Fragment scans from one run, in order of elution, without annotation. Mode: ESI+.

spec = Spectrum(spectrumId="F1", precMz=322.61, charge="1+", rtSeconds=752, m_z=[71.16, 85.19, 89.15, 95.18, 107.18, 109.21, 133.22, 151.25, 152.25, 164.27, 192.33, 290.50, 291.48, 305.55, 305.57, 322.56], intensity=[23, 13, 61, 6, 6, 5, 12, 100, 4, 5, 9, 7, 9, 4, 5, 4])

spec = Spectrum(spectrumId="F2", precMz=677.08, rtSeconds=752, m_z=[81.15, 83.17, 85.11, 95.18, 97.20, 109.21, 131.16, 141.16, 158.20, 159.19, 173.54, 173.55, 218.28, 236.31, 240.51, 254.54, 266.55, 267.55, 284.58, 285.58, 326.63, 367.67, 424.73, 442.75, 460.78, 461.79, 482.94, 500.96, 501.97, 677.17], intensity=[7, 4, 4, 8, 4, 7, 3, 9, 5, 5, 10, 7, 3, 6, 6, 6, 17, 4, 100, 18, 11, 7, 5, 11, 89, 29, 7, 10, 4, 65])

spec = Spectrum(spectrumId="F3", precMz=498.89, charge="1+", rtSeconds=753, m_z=[71.16, 85.19, 87.13, 89.15, 95.18, 121.22, 133.22, 173.54, 173.55, 177.29, 243.47, 255.48, 270.55, 283.46, 287.54, 327.53, 445.77, 463.77, 467.70, 467.74, 467.78, 481.77, 481.85, 482.86, 498.75, 498.78, 498.89, 498.98], intensity=[14, 15, 9, 100, 9, 9, 72, 17, 11, 23, 9, 8, 9, 18, 9, 22, 5, 5, 6, 5, 5, 7, 49, 28, 7, 14, 13, 26])

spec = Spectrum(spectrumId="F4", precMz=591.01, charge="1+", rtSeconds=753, m_z=[85.19, 87.13, 89.15, 90.15, 109.21, 121.18, 133.22, 133.23, 134.22, 165.25, 173.54, 177.29, 247.45, 248.45, 291.52, 292.52, 447.70, 448.71, 525.84, 530.90, 543.83, 551.85, 574.97, 575.67, 575.98], intensity=[14, 17, 85, 12, 10, 14, 60, 11, 16, 14, 39, 20, 26, 16, 21, 43, 6, 18, 6, 6, 6, 5, 100, 13, 35])

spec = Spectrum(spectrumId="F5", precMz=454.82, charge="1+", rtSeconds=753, m_z=[71.16, 73.14, 85.19, 87.13, 89.15, 97.20, 105.14, 130.22, 133.22, 163.24, 177.29, 221.36, 239.39, 243.47, 257.43, 283.46, 287.54, 437.78, 438.79, 454.82], intensity=[23, 6, 22, 5, 100, 5, 4, 11, 66, 11, 26, 5, 9, 13, 7, 34, 7, 95, 24, 12])

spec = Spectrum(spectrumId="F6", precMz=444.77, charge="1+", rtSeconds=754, m_z=[81.15, 95.18, 107.19, 109.21, 121.22, 317.56, 318.57, 327.56, 335.59, 345.58, 346.59, 359.61, 363.61, 364.62, 377.64, 378.65, 395.67, 396.68, 409.70, 427.67, 427.73, 444.74, 444.78], intensity=[16, 16, 13, 20, 15, 47, 12, 18, 17, 77, 19, 12, 100, 19, 59, 12, 57, 13, 15, 7, 12, 11, 11])

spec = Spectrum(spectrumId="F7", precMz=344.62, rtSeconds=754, m_z=[69.14, 81.15, 95.18, 109.21, 121.22, 173.54, 219.33, 223.33, 249.47, 251.39, 263.46, 277.49, 295.52, 298.50, 303.34, 309.55, 313.55, 330.39, 344.67], intensity=[33, 24, 29, 30, 26, 40, 23, 25, 25, 22, 20, 97, 100, 56, 14, 27, 34, 21, 47])

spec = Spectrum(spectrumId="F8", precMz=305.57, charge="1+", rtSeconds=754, m_z=[59.11, 71.16, 85.19, 89.15, 95.18, 107.19, 109.21, 119.86, 133.22, 133.23, 145.24, 146.85, 146.86, 151.25, 246.94, 273.46, 289.25, 305.46, 305.51, 305.56, 305.61], intensity=[13, 74, 45, 100, 8, 11, 9, 4, 16, 8, 9, 6, 5, 55, 5, 20, 4, 18, 12, 24, 20])

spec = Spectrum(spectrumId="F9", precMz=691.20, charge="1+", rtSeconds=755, m_z=[81.15, 85.11, 95.18, 97.20, 102.16, 109.21, 113.14, 131.16, 155.19, 172.23, 173.22, 173.55, 240.51, 250.34, 254.54, 266.55, 284.58, 285.58, 326.63, 327.63, 367.67, 438.76, 456.78, 457.79, 474.81, 475.82, 500.96, 501.97, 691.20], intensity=[5, 8, 6, 3, 4, 4, 7, 6, 10, 9, 12, 4, 4, 4, 6, 13, 100, 20, 12, 4, 4, 7, 9, 4, 59, 19, 14, 7, 61])

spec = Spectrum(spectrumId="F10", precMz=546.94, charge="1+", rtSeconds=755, m_z=[85.19, 87.13, 89.15, 121.18, 133.22, 147.23, 165.25, 173.54, 177.29, 209.32, 247.45, 291.52, 292.52, 335.59, 403.63, 404.64, 479.75, 511.81, 529.90, 530.90, 546.85, 546.89, 546.94], intensity=[19, 10, 100, 33, 92, 14, 33, 13, 27, 18, 39, 56, 19, 15, 41, 12, 4, 5, 99, 62, 4, 4, 53])

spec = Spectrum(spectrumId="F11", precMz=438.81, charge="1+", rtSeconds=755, m_z=[89.15, 95.18, 107.19, 109.21, 121.22, 133.22, 163.24, 173.55, 177.29, 221.30, 227.43, 228.43, 239.39, 240.39, 241.42, 275.53, 389.66, 421.65, 421.77, 438.67, 438.73], intensity=[51, 8, 6, 8, 7, 44, 15, 7, 8, 5, 37, 5, 100, 5, 8, 6, 3, 3, 6, 3, 9])

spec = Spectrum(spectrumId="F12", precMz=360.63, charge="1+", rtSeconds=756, m_z=[81.15, 85.11, 95.18, 99.18, 111.15, 127.20, 129.15, 173.54, 224.43, 252.45, 262.45, 279.47, 280.48, 285.47, 297.50, 298.50, 299.51, 312.53], intensity=[12, 4, 13, 12, 20, 17, 8, 15, 19, 17, 9, 13, 78, 9, 16, 100, 13, 28])

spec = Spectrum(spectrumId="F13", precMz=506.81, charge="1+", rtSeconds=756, m_z=[81.15, 83.17, 93.16, 95.18, 97.20, 107.19, 109.21, 121.22, 123.20, 123.24, 125.22, 133.23, 135.25, 146.85, 146.86, 163.31, 173.54, 299.52, 441.70, 459.73, 473.76, 491.79, 491.82, 491.92], intensity=[20, 20, 20, 27, 18, 16, 25, 23, 17, 17, 16, 30, 21, 15, 13, 19, 16, 100, 21, 18, 20, 24, 12, 18])

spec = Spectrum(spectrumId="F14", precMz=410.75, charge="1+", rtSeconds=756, m_z=[71.16, 81.15, 85.19, 89.15, 95.18, 97.20, 109.21, 130.22, 133.22, 151.25, 173.55, 177.29, 195.32, 239.39, 240.39, 243.47, 393.71, 394.71], intensity=[21, 5, 22, 89, 6, 5, 4, 8, 65, 6, 6, 14, 7, 50, 5, 7, 100, 19])

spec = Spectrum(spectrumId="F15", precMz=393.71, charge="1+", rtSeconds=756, m_z=[71.16, 81.15, 85.19, 89.15, 93.16, 95.18, 107.19, 109.21, 121.22, 133.22, 135.25, 173.54, 195.32, 227.43, 258.43, 361.60, 377.70, 393.65, 393.69, 393.71], intensity=[12, 12, 10, 89, 9, 16, 9, 19, 11, 52, 11, 21, 100, 76, 18, 15, 6, 95, 12, 6])

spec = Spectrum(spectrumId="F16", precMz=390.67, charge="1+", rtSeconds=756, m_z=[69.14, 71.16, 81.15, 83.17, 89.15, 95.18, 97.20, 107.19, 109.21, 121.22, 125.22, 133.22, 135.25, 149.17, 150.18, 204.33, 257.43, 258.43], intensity=[10, 10, 17, 14, 33, 14, 14, 11, 18, 15, 13, 14, 16, 15, 9, 12, 100, 15])

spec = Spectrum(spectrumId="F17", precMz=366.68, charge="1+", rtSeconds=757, m_z=[71.16, 85.19, 89.15, 90.15, 107.18, 130.22, 133.22, 151.25, 173.54, 177.29, 195.32, 196.32, 243.47, 349.64, 350.65, 366.60], intensity=[21, 18, 100, 4, 5, 10, 43, 7, 7, 11, 60, 4, 5, 80, 18, 6])

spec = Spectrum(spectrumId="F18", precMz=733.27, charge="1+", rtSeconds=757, m_z=[87.13, 89.15, 90.15, 130.22, 131.20, 133.22, 134.22, 173.54, 177.29, 178.29, 221.36, 283.46, 503.81, 547.88, 548.88, 733.28], intensity=[12, 100, 5, 3, 5, 85, 5, 12, 29, 3, 7, 4, 5, 62, 22, 50])

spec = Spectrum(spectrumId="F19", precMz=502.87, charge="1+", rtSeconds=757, m_z=[71.16, 85.19, 89.15, 121.18, 133.22, 147.23, 165.25, 177.29, 209.32, 247.45, 248.46, 271.42, 291.52, 292.53, 359.56, 360.57, 485.77, 485.83, 486.83, 502.78, 502.82, 502.87], intensity=[26, 20, 86, 46, 72, 11, 43, 22, 18, 31, 9, 8, 46, 10, 75, 18, 5, 100, 49, 7, 4, 27])

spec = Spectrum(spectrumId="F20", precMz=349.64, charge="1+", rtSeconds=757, m_z=[71.16, 85.19, 89.15, 95.18, 97.20, 130.22, 133.22, 151.25, 173.55, 177.29, 195.32, 289.50, 317.53, 349.53, 349.58, 349.64], intensity=[24, 25, 100, 8, 6, 12, 46, 18, 7, 11, 38, 9, 16, 6, 36, 17])

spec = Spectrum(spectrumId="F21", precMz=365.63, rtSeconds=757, m_z=[71.16, 85.19, 89.15, 95.18, 123.24, 133.22, 151.25, 173.54, 177.29, 195.32, 319.58, 333.57, 347.60, 349.64, 365.59, 365.63], intensity=[20, 19, 100, 7, 5, 40, 11, 8, 12, 52, 6, 8, 14, 95, 30, 16])

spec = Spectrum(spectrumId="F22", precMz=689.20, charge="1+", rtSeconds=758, m_z=[87.13, 89.15, 90.15, 130.22, 131.20, 133.22, 134.22, 173.54, 175.27, 177.29, 221.36, 283.46, 459.74, 503.81, 504.81, 689.20], intensity=[10, 97, 4, 8, 3, 100, 5, 4, 5, 27, 5, 4, 4, 68, 22, 46])

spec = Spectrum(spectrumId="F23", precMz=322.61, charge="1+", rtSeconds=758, m_z=[69.14, 71.16, 85.19, 89.15, 95.18, 107.18, 109.21, 130.22, 133.22, 151.25, 173.54, 193.31, 291.48, 291.52, 305.57, 306.58], intensity=[4, 27, 21, 100, 3, 5, 3, 6, 29, 90, 5, 7, 10, 8, 38, 4])

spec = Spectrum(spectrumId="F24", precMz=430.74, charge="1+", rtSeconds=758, m_z=[81.15, 95.18, 109.21, 133.23, 147.26, 151.26, 165.25, 175.19, 215.34, 229.37, 303.53, 321.56, 331.55, 349.58, 363.61, 363.65, 364.62, 381.64, 395.67, 399.67, 400.67, 413.70, 430.75], intensity=[19, 26, 24, 26, 18, 19, 21, 10, 26, 32, 27, 29, 86, 60, 100, 8, 22, 45, 20, 47, 11, 19, 18])

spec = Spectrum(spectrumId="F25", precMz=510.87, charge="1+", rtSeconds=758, m_z=[71.16, 81.15, 83.17, 85.19, 95.18, 97.20, 109.21, 123.24, 137.27, 221.45, 239.47, 240.48, 313.58, 314.59, 331.61, 332.62], intensity=[6, 7, 6, 6, 10, 4, 7, 5, 3, 3, 27, 5, 100, 28, 37, 12])

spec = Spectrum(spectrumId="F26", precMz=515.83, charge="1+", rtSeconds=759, m_z=[81.15, 95.18, 107.19, 109.21, 111.23, 117.17, 121.22, 123.24, 135.25, 149.28, 159.27, 173.30, 173.54, 193.31, 250.32, 277.49, 280.32, 294.35, 431.74, 448.76, 449.74, 449.77, 467.71, 467.77, 471.74, 475.79, 481.83, 497.78, 498.74, 499.76, 499.80, 499.86, 515.76, 515.83], intensity=[2, 1, 2, 3, 1, 2, 2, 2, 2, 2, 1, 1, 4, 1, 1, 3, 1, 5, 1, 1, 1, 1, 1, 1, 1, 1, 1, 1, 11, 1, 2, 1, 1, 100])

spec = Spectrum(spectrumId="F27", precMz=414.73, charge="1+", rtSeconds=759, m_z=[71.16, 81.15, 85.19, 89.15, 95.18, 109.21, 121.18, 133.22, 135.25, 137.18, 165.25, 209.32, 271.42, 272.43, 291.52, 347.60, 365.63, 379.66, 397.69, 398.69, 414.70], intensity=[22, 5, 12, 26, 9, 10, 33, 15, 5, 51, 30, 10, 100, 10, 9, 17, 9, 4, 24, 6, 4])

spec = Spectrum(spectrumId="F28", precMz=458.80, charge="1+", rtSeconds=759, m_z=[71.16, 85.19, 89.15, 95.18, 109.21, 121.18, 133.22, 165.25, 173.54, 209.32, 247.45, 291.52, 315.49, 316.50, 331.59, 377.64, 391.67, 405.70, 409.70, 410.71, 423.73, 427.67, 441.70, 441.76, 442.76, 458.74, 458.80], intensity=[17, 18, 46, 12, 12, 42, 44, 36, 19, 18, 13, 19, 100, 13, 13, 32, 8, 6, 27, 8, 6, 5, 6, 78, 23, 5, 9])

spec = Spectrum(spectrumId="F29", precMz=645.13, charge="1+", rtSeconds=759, m_z=[87.13, 89.15, 90.15, 130.22, 131.20, 133.22, 134.22, 173.54, 173.55, 177.29, 178.29, 221.36, 283.46, 459.74, 460.74, 461.74], intensity=[8, 100, 15, 3, 3, 84, 20, 4, 7, 26, 8, 5, 3, 37, 62, 13])

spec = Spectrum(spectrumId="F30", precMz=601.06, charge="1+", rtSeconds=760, m_z=[87.13, 89.15, 90.15, 130.22, 133.22, 134.22, 177.29, 221.36, 283.46, 327.53, 371.60, 415.67, 416.67, 601.06], intensity=[6, 100, 4, 4, 86, 5, 24, 6, 4, 5, 5, 91, 19, 36])

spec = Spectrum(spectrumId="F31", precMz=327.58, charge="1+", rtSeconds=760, m_z=[69.14, 81.15, 95.18, 107.19, 109.21, 121.22, 161.29, 165.29, 231.44, 249.47, 259.46, 277.49, 278.50, 295.52, 309.55, 327.58, 327.71], intensity=[7, 7, 7, 6, 6, 7, 5, 5, 7, 25, 7, 100, 14, 6, 5, 9, 5])

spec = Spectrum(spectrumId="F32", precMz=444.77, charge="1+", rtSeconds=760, m_z=[81.15, 83.17, 84.13, 95.18, 109.21, 135.14, 136.18, 144.21, 173.54, 176.21, 178.23, 299.53, 317.56, 327.56, 333.42, 345.58, 349.62, 363.61, 377.64, 378.65, 395.67, 396.68, 409.70, 413.70, 427.73, 444.72, 444.78], intensity=[10, 9, 9, 14, 13, 21, 10, 84, 10, 100, 15, 11, 33, 12, 12, 48, 16, 37, 51, 12, 25, 6, 10, 5, 7, 7, 7])

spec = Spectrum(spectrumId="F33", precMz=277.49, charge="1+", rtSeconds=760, m_z=[67.12, 71.97, 81.15, 89.04, 93.16, 95.18, 107.19, 109.21, 121.22, 123.24, 133.14, 133.23, 135.25, 138.88, 146.85, 147.26, 160.86, 179.32, 201.06, 211.91, 231.44, 249.47, 277.45, 277.49], intensity=[14, 4, 17, 5, 18, 16, 20, 12, 19, 12, 5, 12, 13, 4, 6, 12, 5, 11, 5, 5, 13, 35, 10, 100])

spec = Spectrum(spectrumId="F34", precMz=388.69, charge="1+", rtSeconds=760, m_z=[81.15, 83.17, 95.18, 109.21, 123.24, 133.23, 187.32, 201.35, 215.38, 279.51, 289.50, 293.54, 307.53, 321.56, 339.59, 340.59, 372.65], intensity=[33, 23, 51, 38, 54, 18, 56, 41, 34, 27, 27, 60, 32, 27, 100, 26, 7])

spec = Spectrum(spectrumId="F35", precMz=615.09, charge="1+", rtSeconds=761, m_z=[87.13, 89.15, 95.18, 109.21, 115.23, 117.21, 123.20, 133.22, 134.22, 150.87, 173.33, 173.54, 177.29, 188.12, 221.36, 226.17, 235.37, 327.53, 347.18, 371.59, 415.67, 416.67, 579.87, 598.05, 599.05, 614.94, 614.99, 615.09], intensity=[10, 96, 10, 5, 8, 5, 7, 100, 5, 3, 21, 36, 23, 3, 9, 3, 5, 5, 4, 5, 92, 19, 4, 18, 5, 17, 10, 58])

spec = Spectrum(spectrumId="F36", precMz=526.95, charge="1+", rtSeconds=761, m_z=[81.15, 87.13, 89.15, 95.18, 109.21, 121.22, 123.20, 130.22, 133.22, 134.22, 147.26, 177.29, 221.36, 283.46, 327.53, 328.53, 363.67, 459.76, 491.79, 491.83, 509.91, 510.92, 526.81, 526.85, 526.95], intensity=[5, 5, 80, 8, 9, 7, 6, 5, 77, 7, 5, 19, 5, 6, 100, 18, 3, 5, 5, 5, 9, 6, 6, 4, 13])

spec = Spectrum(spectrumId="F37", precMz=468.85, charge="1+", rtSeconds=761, m_z=[71.16, 89.15, 95.18, 109.21, 117.17, 123.20, 133.22, 173.54, 177.29, 195.32, 239.39, 283.46, 284.46, 433.72, 451.81, 468.85], intensity=[4, 65, 4, 4, 7, 4, 48, 6, 18, 4, 8, 100, 13, 4, 9, 4])

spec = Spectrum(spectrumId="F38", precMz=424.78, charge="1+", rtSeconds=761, m_z=[69.14, 71.16, 81.15, 89.15, 95.18, 107.19, 109.21, 121.22, 133.22, 151.25, 163.24, 177.29, 195.32, 227.39, 239.39, 240.39, 375.66, 379.68, 393.65, 407.74, 424.70], intensity=[4, 4, 5, 65, 5, 4, 6, 4, 49, 5, 8, 8, 7, 5, 100, 9, 3, 4, 3, 13, 4])

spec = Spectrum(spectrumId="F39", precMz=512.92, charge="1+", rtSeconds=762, m_z=[89.15, 95.18, 109.21, 130.21, 133.22, 134.22, 177.29, 221.36, 239.39, 283.46, 327.53, 328.53, 495.88, 496.88, 512.81, 512.92, 513.01], intensity=[73, 4, 3, 6, 74, 5, 20, 4, 5, 7, 100, 19, 6, 3, 4, 14, 9])

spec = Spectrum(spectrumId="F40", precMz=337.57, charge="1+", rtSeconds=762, m_z=[69.14, 95.18, 109.21, 121.22, 133.23, 147.26, 151.22, 193.31, 221.37, 231.44, 235.40, 249.43, 277.49, 278.50, 305.51, 306.52], intensity=[5, 6, 5, 4, 4, 6, 5, 4, 8, 5, 9, 13, 51, 8, 100, 16])

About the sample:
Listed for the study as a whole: Synechococcus, environmental samples
MS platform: Orbitrap ID-X
Preparation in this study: Solid-phase extraction (PPL) of marine DOM and algal extracts; LC-MS/MS on Orbitrap ID-X, positive mode, data-dependent MS2.
Extract: PPL solid-phase extraction
Method: Orbitrap ID-X, positive mode, MS2
Title: DOM Interlab-LCMS 2021 - lab13
